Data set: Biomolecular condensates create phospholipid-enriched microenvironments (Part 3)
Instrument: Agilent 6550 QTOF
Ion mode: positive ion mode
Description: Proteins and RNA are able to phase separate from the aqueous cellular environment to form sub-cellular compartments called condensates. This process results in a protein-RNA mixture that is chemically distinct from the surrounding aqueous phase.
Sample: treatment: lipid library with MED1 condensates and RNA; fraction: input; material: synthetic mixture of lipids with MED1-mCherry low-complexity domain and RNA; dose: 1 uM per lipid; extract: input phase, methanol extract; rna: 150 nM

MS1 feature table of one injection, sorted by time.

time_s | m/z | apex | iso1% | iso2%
1587 | 281.176 | 1.4e4 | - | -
1587 | 281.249 | 1.2e4 | - | -
1587 | 243.168 | 9.1e3 | - | -
1587 | 250.225 | 8.8e3 | - | -
1587 | 280.197 | 8.2e3 | - | -
1587 | 282.280 | 2.6e4 | - | -
1587 | 205.087 | 2.5e4 | - | -
1587 | 183.102 | 2.4e4 | - | -
1587 | 181.123 | 1.6e4 | - | -
1587 | 137.097 | 9.9e3 | - | -
1589 | 323.186 | 2.6e4 | - | -
1589 | 254.148 | 1.3e4 | - | -
1589 | 170.090 | 1.0e4 | - | -
1590 | 229.089 | 1.2e4 | - | -
1590 | 133.051 | 1.1e4 | - | -
1590 | 97.065 | 8.9e3 | - | -
1592 | 323.136 | 3.4e4 | - | -
1592 | 275.165 | 1.4e4 | - | -
1592 | 266.184 | 1.3e4 | - | -
1593 | 219.174 | 3.4e4 | - | -
1593 | 358.223 | 1.5e4 | - | -
1593 | 265.215 | 1.4e4 | - | -
1593 | 264.244 | 1.2e4 | - | -
1593 | 281.211 | 1.0e4 | - | -
1593 | 181.086 | 8.4e3 | - | -
1594 | 163.076 | 2.6e4 | - | -
1594 | 267.195 | 2.1e4 | - | -
1594 | 233.191 | 1.5e4 | - | -
1594 | 99.045 | 1.2e4 | - | -
1594 | 197.119 | 1.1e4 | - | -
1594 | 233.116 | 9.6e3 | - | -
1594 | 280.198 | 9.2e3 | - | -
1594 | 274.204 | 8.6e3 | - | -
1595 | 241.217 | 2.5e4 | - | -
1595 | 219.104 | 1.9e4 | - | -
1595 | 250.114 | 1.1e4 | - | -
1595 | 269.209 | 1.1e4 | - | -
1595 | 183.139 | 9.3e3 | - | -
1595 | 159.103 | 9.0e3 | - | -
1595 | 250.189 | 8.9e3 | - | -
1596 | 195.103 | 3.5e4 | - | -
1596 | 107.050 | 3.4e4 | - | -
1596 | 327.208 | 3.4e4 | - | -
1596 | 328.213 | 3.3e4 | - | -
1596 | 227.161 | 3.1e4 | - | -
1596 | 213.149 | 2.6e4 | - | -
1596 | 181.051 | 2.5e4 | - | -
1596 | 175.112 | 1.9e4 | - | -
1596 | 211.099 | 1.7e4 | - | -
1596 | 201.089 | 1.6e4 | - | -
1596 | 283.266 | 1.3e4 | - | -
1596 | 275.237 | 1.3e4 | - | -
1596 | 251.129 | 1.2e4 | - | -
1596 | 111.081 | 1.1e4 | - | -
1596 | 191.144 | 9.6e3 | - | -
1596 | 297.228 | 8.8e3 | - | -
1597 | 137.061 | 3.0e4 | - | -
1597 | 247.206 | 1.5e4 | - | -
1597 | 201.113 | 1.5e4 | - | -
1597 | 249.147 | 1.4e4 | - | -
1597 | 211.170 | 1.4e4 | - | -
1597 | 143.107 | 1.2e4 | - | -
1597 | 339.227 | 1.2e4 | - | -
1597 | 247.170 | 1.1e4 | - | -
1597 | 241.180 | 9.7e3 | - | -
1598 | 181.160 | 1.4e4 | - | -
1599 | 199.170 | 2.1e4 | - | -
1599 | 261.186 | 1.2e4 | - | -
1599 | 271.201 | 9.8e3 | - | -
1601 | 275.257 | 1.3e4 | - | -
1601 | 268.229 | 1.3e4 | - | -
1601 | 267.232 | 1.3e4 | - | -
1601 | 313.147 | 1.1e4 | - | -
1602 | 261.110 | 3.5e4 | - | -
1602 | 193.123 | 1.7e4 | - | -
1602 | 122.097 | 1.0e4 | - | -
1602 | 215.164 | 9.9e3 | - | -
1603 | 199.097 | 1.1e4 | - | -
1603 | 274.203 | 8.9e3 | - | -
1603 | 255.195 | 8.4e3 | - | -
1605 | 239.128 | 2.6e4 | - | -
1605 | 292.200 | 1.6e4 | - | -
1605 | 181.086 | 9.6e3 | - | -
1606 | 155.107 | 1.7e4 | - | -
1608 | 261.242 | 1.8e4 | - | -
1608 | 177.128 | 1.2e4 | - | -
1608 | 167.072 | 1.0e4 | - | -
1608 | 323.242 | 9.1e3 | - | -
1609 | 239.199 | 1.4e4 | - | -
1609 | 210.157 | 8.8e3 | - | -
1610 | 269.248 | 2.1e4 | - | -
1610 | 259.199 | 1.9e4 | - | -
1610 | 121.064 | 1.1e4 | - | -
1610 | 137.097 | 1.0e4 | - | -
1611 | 123.081 | 1.5e4 | - | -
1611 | 177.057 | 1.2e4 | - | -
1612 | 256.192 | 1.4e4 | - | -
1612 | 243.172 | 9.9e3 | - | -
1613 | 210.122 | 1.7e4 | - | -
1613 | 270.144 | 9.0e3 | - | -
